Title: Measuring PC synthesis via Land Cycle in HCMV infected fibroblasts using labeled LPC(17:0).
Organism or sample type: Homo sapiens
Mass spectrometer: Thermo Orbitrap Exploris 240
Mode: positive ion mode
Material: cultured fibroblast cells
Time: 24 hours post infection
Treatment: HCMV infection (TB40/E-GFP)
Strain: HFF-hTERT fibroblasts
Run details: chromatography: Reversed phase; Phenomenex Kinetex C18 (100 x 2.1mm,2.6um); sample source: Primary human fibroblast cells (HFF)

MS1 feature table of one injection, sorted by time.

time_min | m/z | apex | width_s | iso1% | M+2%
8.61 | 385.2739 | 6.3e4 | 3 | - | -
8.62 | 478.4492 | 1.1e5 | 18 | 52 | -
8.62 | 856.5055 | 7.2e4 | 9 | - | -
8.63 | 849.6839 | 2.4e5 | 10 | - | -
8.63 | 848.6150 | 1.4e5 | 8 | 48 | -
8.63 | 652.6241 | 8.6e4 | 9 | - | -
8.64 | 826.6317 | 3.6e5 | 10 | 62 | -
8.64 | 622.6134 | 3.5e5 | 4 | 47 | -
8.64 | 666.6398 | 2.3e5 | 5 | 46 | -
8.64 | 851.6717 | 1.8e5 | 16 | - | -
8.64 | 608.5980 | 1.7e5 | 5 | - | -
8.64 | 623.5009 | 1.4e5 | 4 | - | -
8.64 | 773.6535 | 1.0e5 | 5 | - | -
8.64 | 630.5795 | 9.6e4 | 4 | - | -
8.64 | 361.2738 | 8.1e4 | 9 | - | -
8.64 | 420.3192 | 8.0e4 | 24 | - | -
8.64 | 709.7188 | 8.0e4 | 4 | - | -
8.64 | 627.5363 | 7.5e4 | 10 | - | -
8.64 | 644.5957 | 7.0e4 | 3 | - | -
8.66 | 758.6061 | 8.9e5 | 6 | 51 | 22
8.66 | 590.5872 | 3.0e5 | 3 | 34 | -
8.66 | 782.6503 | 2.7e5 | 6 | 46 | 20
8.66 | 866.7439 | 1.8e5 | 6 | 70 | -
8.66 | 618.5459 | 1.6e5 | 4 | - | -
8.66 | 702.6401 | 1.6e5 | 4 | - | -
8.66 | 626.5358 | 1.1e5 | 4 | - | -
8.66 | 688.6226 | 8.4e4 | 4 | - | -
8.67 | 780.5879 | 3.0e5 | 7 | 54 | -
8.67 | 710.7136 | 2.8e5 | 4 | 49 | -
8.67 | 764.6395 | 1.8e5 | 28 | - | -
8.67 | 856.7054 | 1.2e5 | 4 | - | -
8.67 | 802.5704 | 1.1e5 | 7 | 58 | -
8.67 | 917.6803 | 7.6e4 | 22 | - | -
8.67 | 892.6400 | 7.3e4 | 3 | - | -
8.67 | 621.5449 | 7.3e4 | 3 | - | -
8.68 | 878.6875 | 3.2e5 | 4 | 54 | 27
8.68 | 609.5925 | 2.7e5 | 4 | - | -
8.68 | 902.6664 | 2.7e5 | 5 | 58 | -
8.68 | 632.6341 | 2.6e5 | 4 | 49 | -
8.68 | 708.6504 | 2.2e5 | 6 | 59 | -
8.68 | 899.8030 | 1.8e5 | 4 | 60 | -
8.68 | 686.5722 | 1.5e5 | 4 | 41 | -
8.68 | 650.6448 | 1.2e5 | 4 | 49 | -
8.68 | 957.8260 | 9.6e4 | 3 | - | -
8.68 | 766.6748 | 9.4e4 | 5 | - | -
8.68 | 922.6950 | 8.5e4 | 4 | - | -
8.68 | 696.6984 | 8.3e4 | 3 | - | -
8.68 | 939.8144 | 8.1e4 | 3 | - | -
8.68 | 1085.7508 | 7.6e4 | 6 | 80 | -
8.68 | 442.2954 | 7.4e4 | 22 | - | -
8.68 | 1001.6586 | 7.0e4 | 6 | - | -
8.68 | 687.5351 | 6.2e4 | 4 | - | -
8.69 | 850.6673 | 3.4e5 | 15 | - | -
8.69 | 893.6823 | 2.2e5 | 18 | - | -
8.69 | 680.6194 | 1.6e5 | 6 | 44 | -
8.69 | 877.6892 | 9.8e4 | 5 | - | -
8.69 | 871.7713 | 9.4e4 | 3 | - | -
8.69 | 659.5014 | 7.7e4 | 6 | - | -
8.69 | 780.6890 | 6.4e4 | 3 | - | -
8.70 | 735.7343 | 6.1e5 | 5 | 58 | 14
8.70 | 603.5348 | 5.4e5 | 7 | 44 | -
8.70 | 600.5559 | 1.6e5 | 11 | 42 | -
8.70 | 761.7312 | 1.6e5 | 4 | 54 | -
8.70 | 680.7033 | 8.7e4 | 4 | - | -
8.71 | 656.5970 | 7.1e5 | 4 | 46 | 10
8.71 | 730.6137 | 6.6e5 | 4 | 55 | 14
8.71 | 698.2553 | 4.0e5 | 6 | 70 | 45
8.71 | 694.7186 | 2.8e5 | 4 | 56 | -
8.71 | 692.6558 | 1.1e5 | 4 | - | -
8.71 | 875.6576 | 6.8e4 | 16 | - | -
8.71 | 804.7017 | 6.6e4 | 11 | - | -
8.72 | 860.6964 | 7.1e5 | 4 | 59 | 17
8.72 | 838.7142 | 6.2e5 | 4 | 42 | -
8.72 | 732.6495 | 1.1e5 | 6 | 56 | -
8.72 | 660.6135 | 1.0e5 | 9 | 58 | -
8.72 | 940.8360 | 9.2e4 | 3 | - | -
8.73 | 662.5722 | 7.1e5 | 5 | 50 | -
8.73 | 746.6660 | 4.9e5 | 5 | 57 | -
8.73 | 667.5275 | 4.1e5 | 4 | 41 | -
8.73 | 684.6501 | 2.3e5 | 9 | 40 | -
8.73 | 565.5190 | 1.9e5 | 5 | 42 | -
8.73 | 605.5119 | 1.8e5 | 6 | 40 | -
8.73 | 341.3051 | 1.2e5 | 6 | - | -
8.73 | 939.8356 | 9.3e4 | 3 | - | -
8.73 | 820.7026 | 8.2e4 | 3 | - | -
8.73 | 828.5825 | 8.1e4 | 11 | - | -
8.73 | 881.6842 | 6.5e4 | 17 | - | -
8.73 | 521.4395 | 6.3e4 | 4 | - | -
8.74 | 830.6612 | 2.0e5 | 17 | 56 | -
8.74 | 806.6038 | 1.8e5 | 8 | 59 | -
8.74 | 427.3272 | 9.4e4 | 8 | - | -
8.74 | 649.5168 | 8.1e4 | 3 | - | -
8.74 | 645.5449 | 7.7e4 | 3 | - | -
8.75 | 826.6678 | 4.4e5 | 21 | 50 | -
8.75 | 784.6218 | 4.3e5 | 8 | 55 | 18
8.75 | 892.6793 | 4.0e5 | 16 | - | -
8.75 | 836.6687 | 1.3e5 | 4 | - | -
8.75 | 853.6538 | 1.0e5 | 8 | - | -
8.75 | 907.6758 | 9.9e4 | 7 | - | -
8.76 | 808.6666 | 2.2e5 | 6 | 51 | -
8.76 | 672.6293 | 1.7e5 | 6 | 54 | -
8.76 | 899.6527 | 1.7e5 | 10 | 67 | 22
8.76 | 819.7128 | 1.4e5 | 8 | - | -
8.76 | 892.7598 | 1.3e5 | 6 | 53 | -
8.76 | 967.6389 | 9.3e4 | 9 | 77 | -
8.76 | 278.2455 | 8.1e4 | 25 | - | -
8.76 | 773.7500 | 6.2e4 | 4 | - | -
8.77 | 895.6424 | 1.6e5 | 9 | 72 | -
8.77 | 694.6115 | 9.8e4 | 4 | - | -
8.77 | 974.6594 | 9.2e4 | 8 | - | -
8.77 | 846.6812 | 6.3e4 | 8 | - | -
8.78 | 838.1837 | 2.2e5 | 5 | 33 | -
8.78 | 654.6188 | 1.1e5 | 7 | - | -
8.78 | 662.6447 | 7.3e4 | 3 | - | -
8.78 | 548.5041 | 6.3e4 | 4 | - | -
8.79 | 818.7097 | 6.8e5 | 9 | - | -
8.79 | 1002.7811 | 1.5e5 | 4 | 86 | -
8.79 | 1024.7638 | 1.2e5 | 4 | 64 | -
8.79 | 522.5244 | 1.0e5 | 4 | - | -
8.79 | 632.5973 | 7.1e4 | 4 | - | -
8.79 | 1041.6445 | 6.2e4 | 10 | - | -
8.80 | 905.6694 | 6.1e5 | 11 | 55 | -
8.80 | 706.6131 | 3.8e5 | 4 | 52 | 15
8.80 | 863.6975 | 3.7e5 | 12 | 55 | 17
8.80 | 922.6597 | 1.8e5 | 11 | 51 | -
8.80 | 973.6570 | 1.8e5 | 9 | - | -
8.80 | 626.5724 | 1.5e5 | 5 | 46 | -
8.80 | 689.5891 | 1.3e5 | 5 | - | -
8.80 | 710.6657 | 1.3e5 | 4 | 51 | -
8.80 | 874.6536 | 1.3e5 | 20 | - | -
8.80 | 631.5270 | 1.2e5 | 6 | - | -
8.80 | 790.7083 | 9.8e4 | 3 | - | -
8.80 | 891.6647 | 7.9e4 | 6 | - | -
8.80 | 693.5429 | 7.3e4 | 4 | - | -
8.80 | 790.6564 | 6.7e4 | 16 | - | -
8.80 | 772.6823 | 6.5e4 | 3 | - | -
8.80 | 963.6278 | 6.3e4 | 8 | - | -
8.80 | 591.5349 | 6.2e4 | 7 | - | -
8.81 | 776.6528 | 2.3e5 | 14 | - | -
8.81 | 688.5883 | 1.4e5 | 4 | - | -
8.81 | 931.6856 | 8.1e4 | 11 | 53 | -
8.81 | 654.6395 | 7.8e4 | 11 | - | -
8.82 | 802.6329 | 6.8e5 | 7 | 52 | 18
8.82 | 836.6974 | 3.0e5 | 4 | - | -
8.82 | 814.7146 | 2.9e5 | 4 | - | -
8.82 | 824.6144 | 2.4e5 | 7 | 64 | -
8.82 | 660.6314 | 1.9e5 | 4 | 37 | -
8.82 | 642.6170 | 1.5e5 | 4 | 54 | -
8.83 | 682.6115 | 1.2e5 | 7 | - | -
8.83 | 857.6827 | 1.2e5 | 12 | - | -
8.83 | 846.5940 | 9.0e4 | 6 | - | -
8.87 | 749.7283 | 4.0e5 | 3 | 42 | -
8.87 | 721.5957 | 2.6e5 | 5 | 50 | -
8.87 | 716.6402 | 1.9e5 | 4 | - | -
8.87 | 834.6370 | 1.6e5 | 6 | 38 | -
8.87 | 918.6949 | 1.4e5 | 18 | 70 | -
8.87 | 649.6133 | 9.5e4 | 3 | - | -
8.87 | 777.6566 | 9.4e4 | 13 | - | -
8.87 | 324.3625 | 7.1e4 | 3 | - | -
8.88 | 709.7185 | 3.7e5 | 3 | 45 | -
8.88 | 850.6298 | 3.4e5 | 5 | 59 | -
8.88 | 586.5926 | 1.9e5 | 3 | 39 | -
8.88 | 636.6293 | 1.8e5 | 5 | - | -
8.88 | 856.6784 | 1.7e5 | 15 | - | -
8.88 | 800.7340 | 1.4e5 | 4 | 55 | -
8.88 | 681.6025 | 1.2e5 | 4 | - | -
8.88 | 681.6871 | 1.1e5 | 3 | - | -
8.88 | 575.5013 | 9.4e4 | 3 | - | -
8.88 | 748.7346 | 9.3e4 | 5 | - | -
8.88 | 816.5769 | 8.5e4 | 8 | - | -
8.88 | 664.6240 | 8.4e4 | 3 | - | -
8.88 | 683.6151 | 6.8e4 | 4 | - | -
8.88 | 660.5697 | 6.4e4 | 4 | - | -
8.89 | 894.6945 | 4.8e5 | 16 | 57 | -
8.89 | 426.3660 | 2.9e5 | 6 | - | -
8.89 | 732.6297 | 1.6e5 | 5 | 52 | -
8.89 | 872.6104 | 1.4e5 | 5 | 60 | -
8.89 | 848.6956 | 1.4e5 | 4 | 54 | -
8.89 | 826.7125 | 1.4e5 | 4 | - | -
8.89 | 724.6455 | 1.1e5 | 4 | - | -
8.89 | 1269.1287 | 8.5e4 | 3 | - | -
8.89 | 666.6512 | 7.8e4 | 3 | - | -
8.89 | 674.5053 | 6.6e4 | 11 | - | -
8.89 | 695.7028 | 6.5e4 | 4 | - | -
8.90 | 663.4950 | 2.2e5 | 4 | - | -
8.90 | 669.5773 | 1.9e5 | 4 | - | -
8.90 | 832.6195 | 6.5e4 | 13 | - | -
8.91 | 555.5348 | 2.3e5 | 3 | - | -
8.91 | 537.5228 | 2.3e5 | 3 | - | -
8.91 | 577.5169 | 2.2e5 | 4 | 35 | -
8.91 | 715.5092 | 1.2e5 | 6 | - | -
8.91 | 766.6558 | 1.2e5 | 14 | - | -
8.91 | 1037.6337 | 1.1e5 | 4 | - | -
8.91 | 770.6515 | 8.0e4 | 4 | - | -
8.91 | 847.6266 | 6.2e4 | 11 | - | -
8.92 | 481.4252 | 7.3e5 | 5 | 41 | -
8.92 | 692.6365 | 1.9e5 | 4 | 57 | -
8.92 | 1292.2176 | 1.3e5 | 3 | - | -
8.92 | 625.5408 | 1.2e5 | 5 | - | -
8.92 | 882.6946 | 9.6e4 | 14 | - | -
8.93 | 674.6254 | 9.0e5 | 4 | 48 | 8
8.93 | 1318.2320 | 6.9e5 | 3 | 93 | 44
8.93 | 696.6076 | 5.9e5 | 5 | 55 | -
8.93 | 692.6663 | 2.8e5 | 5 | 68 | -
8.93 | 738.5991 | 2.7e5 | 6 | 58 | -
8.93 | 774.7493 | 2.7e5 | 5 | - | -
8.93 | 1296.2504 | 2.6e5 | 3 | 92 | 62
8.93 | 1295.1441 | 2.3e5 | 4 | 80 | 43
8.93 | 721.7184 | 2.1e5 | 5 | 47 | -
8.93 | 793.7570 | 1.8e5 | 5 | 60 | -
8.93 | 810.6370 | 1.7e5 | 11 | 47 | -
8.93 | 695.6119 | 1.5e5 | 5 | - | -
8.93 | 732.5817 | 1.4e5 | 4 | 43 | -
8.93 | 1344.2306 | 1.2e5 | 3 | 80 | -
8.93 | 800.5694 | 8.9e4 | 4 | - | -
8.93 | 1060.8879 | 8.2e4 | 4 | - | -
8.93 | 264.2685 | 7.9e4 | 5 | - | -
8.93 | 688.6419 | 6.8e4 | 4 | - | -
8.93 | 396.3320 | 6.5e4 | 8 | - | -
8.93 | 282.2791 | 6.4e4 | 8 | - | -
8.94 | 686.5848 | 3.6e5 | 5 | 41 | 15
8.94 | 707.7026 | 3.1e5 | 5 | 65 | -
8.94 | 761.7306 | 2.0e5 | 6 | 47 | 39
8.94 | 733.6991 | 1.9e5 | 5 | 31 | -
8.94 | 789.7620 | 1.4e5 | 4 | 35 | -
8.94 | 714.6187 | 1.2e5 | 4 | - | -
8.94 | 728.5689 | 8.8e4 | 4 | 57 | -
8.94 | 1046.7998 | 8.2e4 | 4 | 76 | -
8.94 | 807.7719 | 7.3e4 | 4 | - | -
8.94 | 764.5975 | 6.7e4 | 4 | - | -
8.94 | 906.2590 | 6.6e4 | 15 | - | -
8.95 | 802.6678 | 5.1e5 | 13 | - | -
8.95 | 612.6080 | 4.0e5 | 5 | 59 | -
8.95 | 1244.0613 | 9.4e4 | 3 | 94 | -
8.95 | 1293.1483 | 7.6e4 | 3 | - | -
8.95 | 868.6045 | 6.2e4 | 9 | - | -
8.96 | 1267.1492 | 7.7e5 | 3 | 73 | 37
8.96 | 313.2737 | 5.9e5 | 6 | 22 | -
8.96 | 597.5454 | 2.9e5 | 4 | 27 | -
8.96 | 742.6727 | 2.7e5 | 4 | 38 | -
8.96 | 658.5789 | 1.2e5 | 4 | - | -
8.96 | 663.5341 | 1.1e5 | 4 | - | -
8.96 | 804.6741 | 9.5e4 | 13 | - | -
8.96 | 679.4305 | 8.6e4 | 3 | - | -
8.96 | 707.5420 | 7.0e4 | 6 | - | -
8.96 | 1009.8045 | 6.6e4 | 4 | - | -
8.97 | 656.6186 | 7.2e5 | 4 | 38 | -
8.97 | 1216.0657 | 5.4e5 | 4 | 82 | 31
8.97 | 635.5013 | 3.6e5 | 4 | 36 | -
8.97 | 687.5151 | 2.9e5 | 4 | 46 | -
8.97 | 852.6474 | 1.3e5 | 5 | - | -
8.97 | 671.6364 | 1.2e5 | 4 | - | -
8.97 | 755.5023 | 1.2e5 | 4 | - | -
8.97 | 628.5868 | 8.9e4 | 3 | - | -
8.97 | 677.4862 | 8.6e4 | 3 | - | -
8.97 | 1211.1097 | 7.4e4 | 3 | - | -
8.97 | 856.5059 | 7.0e4 | 22 | - | -
8.99 | 676.6578 | 1.6e5 | 6 | 46 | -
9.00 | 844.6791 | 6.9e5 | 13 | 57 | 18
9.00 | 579.5818 | 5.0e5 | 3 | 36 | -
9.00 | 680.7028 | 2.5e5 | 4 | 43 | -
9.00 | 682.6710 | 1.1e5 | 4 | 65 | -
9.00 | 707.7396 | 7.9e4 | 4 | - | -
9.00 | 751.5627 | 6.7e4 | 6 | - | -
9.01 | 606.6186 | 5.0e5 | 4 | 37 | 9
9.01 | 628.5513 | 4.9e5 | 8 | 52 | 14
9.01 | 829.7161 | 4.0e5 | 11 | 56 | 21
9.01 | 784.6662 | 2.9e5 | 6 | 48 | -
9.01 | 803.6717 | 2.2e5 | 14 | - | -
9.01 | 563.5399 | 1.6e5 | 5 | 37 | -
9.01 | 868.7602 | 1.5e5 | 6 | 52 | -
9.01 | 633.5065 | 8.9e4 | 3 | - | -
9.02 | 664.5877 | 7.7e5 | 4 | 46 | 12
9.02 | 748.6818 | 3.8e5 | 5 | 52 | -
9.02 | 603.5329 | 1.9e5 | 6 | 50 | -
9.03 | 669.5431 | 5.2e5 | 4 | 41 | -
9.03 | 646.6111 | 2.2e5 | 4 | 63 | -
9.03 | 725.7491 | 1.7e5 | 4 | 56 | -
9.03 | 876.6842 | 1.4e5 | 11 | - | -
9.03 | 734.6659 | 7.1e4 | 4 | - | -
9.04 | 339.2894 | 2.2e5 | 6 | - | -
9.04 | 710.6659 | 1.6e5 | 4 | 59 | -
9.04 | 682.6347 | 1.4e5 | 4 | 39 | -
9.04 | 768.6904 | 9.7e4 | 5 | 51 | -
9.05 | 674.6455 | 6.4e5 | 5 | 49 | -
9.05 | 605.5505 | 5.7e5 | 6 | 42 | 10
9.05 | 656.6346 | 4.8e5 | 4 | 43 | 11
9.05 | 740.6766 | 4.0e5 | 6 | 46 | 12
9.05 | 696.6279 | 2.7e5 | 4 | 46 | -
9.05 | 668.6554 | 2.4e5 | 6 | 47 | -
9.05 | 775.7674 | 2.0e5 | 4 | 66 | -
9.05 | 853.6874 | 1.6e5 | 16 | - | -
9.05 | 829.6869 | 1.0e5 | 22 | - | -
9.05 | 752.6763 | 7.7e4 | 9 | 42 | -
9.05 | 782.7032 | 6.6e4 | 4 | - | -
9.05 | 690.6377 | 6.3e4 | 5 | - | -
9.06 | 675.5537 | 6.6e5 | 6 | 45 | 10
9.06 | 902.6996 | 7.3e4 | 13 | - | -
9.06 | 661.5165 | 6.2e4 | 5 | - | -
9.08 | 632.6344 | 6.3e5 | 4 | 48 | 11
9.08 | 786.6372 | 2.4e5 | 7 | - | -
9.08 | 509.4564 | 1.4e5 | 6 | 36 | -
9.08 | 808.6195 | 9.6e4 | 8 | - | -
9.08 | 690.6036 | 7.4e4 | 8 | - | -
9.08 | 668.5827 | 6.3e4 | 11 | 58 | -
9.09 | 828.6836 | 2.3e5 | 21 | - | -
9.09 | 733.7551 | 1.1e5 | 4 | 59 | -
9.09 | 792.6703 | 9.1e4 | 21 | - | -
9.09 | 654.6164 | 8.2e4 | 4 | 64 | -
9.10 | 672.6268 | 4.5e5 | 4 | 47 | -
9.10 | 751.7656 | 3.2e5 | 4 | 58 | 18
9.10 | 852.6835 | 2.9e5 | 18 | - | -
9.10 | 772.2739 | 2.3e5 | 4 | - | -
9.10 | 774.2728 | 1.5e5 | 4 | 54 | -
9.10 | 691.6053 | 6.3e4 | 8 | - | -
9.11 | 658.6111 | 7.0e5 | 4 | 46 | 18
9.11 | 737.7498 | 5.2e5 | 4 | 51 | 12
9.11 | 862.7114 | 2.3e5 | 4 | 50 | -
9.11 | 840.7292 | 1.9e5 | 4 | - | -
9.11 | 773.2750 | 1.8e5 | 4 | - | -
9.11 | 787.6405 | 1.2e5 | 7 | 42 | -
9.11 | 708.6291 | 1.2e5 | 4 | 55 | -
9.11 | 777.7622 | 1.0e5 | 4 | 53 | -
9.11 | 723.7338 | 8.9e4 | 4 | - | -
9.11 | 810.6826 | 6.5e4 | 7 | - | -
9.12 | 647.5587 | 7.1e4 | 8 | - | -
9.13 | 654.5673 | 1.7e5 | 5 | 63 | -
9.13 | 607.5667 | 1.1e5 | 4 | 53 | -
9.13 | 738.6615 | 1.0e5 | 6 | 47 | -
9.13 | 720.6866 | 7.4e4 | 4 | - | -
9.15 | 812.6532 | 2.2e5 | 6 | 44 | -
9.15 | 834.6347 | 8.6e4 | 6 | 57 | -
9.16 | 662.6449 | 6.5e5 | 4 | 48 | 10
9.16 | 644.6342 | 4.6e5 | 4 | 45 | 14
9.16 | 666.6034 | 2.5e5 | 8 | 61 | -
9.16 | 763.7669 | 2.0e5 | 4 | 51 | -
9.16 | 671.5605 | 1.7e5 | 8 | 42 | -
9.16 | 750.6975 | 1.4e5 | 8 | 59 | -
9.16 | 678.6038 | 9.4e4 | 4 | 43 | -
9.16 | 631.5661 | 6.3e4 | 8 | - | -
9.17 | 879.7034 | 1.4e5 | 17 | - | -
9.18 | 920.7104 | 1.2e5 | 23 | - | -
9.19 | 684.6308 | 4.7e5 | 6 | 54 | 16
9.19 | 628.5867 | 1.4e5 | 5 | 35 | -
9.20 | 593.5506 | 2.9e5 | 5 | 42 | 9
9.20 | 649.5922 | 2.8e5 | 4 | 48 | 11
9.20 | 878.6997 | 2.3e5 | 18 | - | -
9.20 | 633.5433 | 2.3e5 | 5 | 37 | -
9.20 | 689.5847 | 9.3e4 | 4 | 47 | -
9.21 | 896.7102 | 2.6e5 | 23 | 60 | -
9.21 | 712.6819 | 2.2e5 | 4 | 54 | -
9.21 | 631.6137 | 1.1e5 | 5 | 63 | -
9.21 | 768.7238 | 8.0e4 | 4 | 65 | -
9.21 | 548.5402 | 8.0e4 | 4 | - | -
9.21 | 921.7137 | 7.9e4 | 23 | - | -
9.24 | 906.2596 | 4.6e5 | 4 | 86 | 63
9.26 | 830.6637 | 6.6e5 | 6 | 66 | 17
9.26 | 874.6257 | 1.2e5 | 6 | 54 | -
9.27 | 852.6458 | 2.8e5 | 6 | 56 | -
9.27 | 638.6444 | 1.2e5 | 5 | 44 | -
9.29 | 843.7314 | 2.8e5 | 13 | 56 | -
9.29 | 682.6713 | 7.2e4 | 6 | 50 | -
9.30 | 856.6784 | 1.6e5 | 6 | 58 | -
9.31 | 878.6619 | 8.2e4 | 4 | - | -
9.31 | 664.6606 | 6.6e4 | 4 | - | -
9.33 | 716.6335 | 1.1e5 | 4 | - | -
9.33 | 734.5975 | 1.1e5 | 3 | 42 | -
9.33 | 1048.8158 | 6.1e4 | 3 | 75 | -
9.34 | 676.6409 | 5.0e5 | 4 | 47 | 10
9.34 | 709.7182 | 3.2e5 | 4 | 53 | -
9.34 | 776.7655 | 3.2e5 | 4 | - | -
9.34 | 614.6235 | 2.7e5 | 4 | 45 | -
9.34 | 1322.2643 | 2.6e5 | 3 | 98 | 59
9.34 | 688.6005 | 2.2e5 | 4 | 45 | -
9.34 | 740.6146 | 2.1e5 | 4 | 57 | 29
9.34 | 763.7463 | 2.1e5 | 4 | 52 | -
9.34 | 723.7338 | 1.8e5 | 4 | 44 | -
9.34 | 795.7723 | 1.6e5 | 4 | 41 | -
9.34 | 694.6524 | 1.4e5 | 4 | 50 | -
9.34 | 791.7777 | 1.3e5 | 3 | 35 | -
9.34 | 735.7148 | 1.1e5 | 4 | - | -
9.34 | 1301.2854 | 1.1e5 | 3 | 60 | -
9.34 | 822.6743 | 9.9e4 | 21 | 65 | -
9.34 | 697.6280 | 9.8e4 | 4 | - | -
9.34 | 766.6111 | 7.7e4 | 3 | - | -
9.35 | 679.4309 | 3.6e5 | 4 | 46 | -
9.35 | 694.6820 | 3.3e5 | 4 | 44 | -
9.35 | 780.5512 | 2.4e5 | 5 | 50 | -
9.35 | 1062.9039 | 1.0e5 | 4 | 54 | -
9.35 | 730.5856 | 7.9e4 | 4 | 45 | -
9.35 | 815.5625 | 6.8e4 | 7 | - | -
9.35 | 701.4124 | 6.4e4 | 3 | - | -
9.35 | 690.6570 | 6.1e4 | 4 | - | -
9.38 | 698.6423 | 3.9e5 | 3 | 56 | -
9.38 | 702.6575 | 7.1e4 | 4 | - | -
9.39 | 777.7835 | 4.0e5 | 4 | 60 | 19
9.39 | 697.6089 | 1.7e5 | 4 | - | -
9.39 | 803.7776 | 1.2e5 | 4 | 59 | -
9.39 | 583.5659 | 1.0e5 | 4 | - | -
9.39 | 763.7664 | 7.8e4 | 5 | - | -
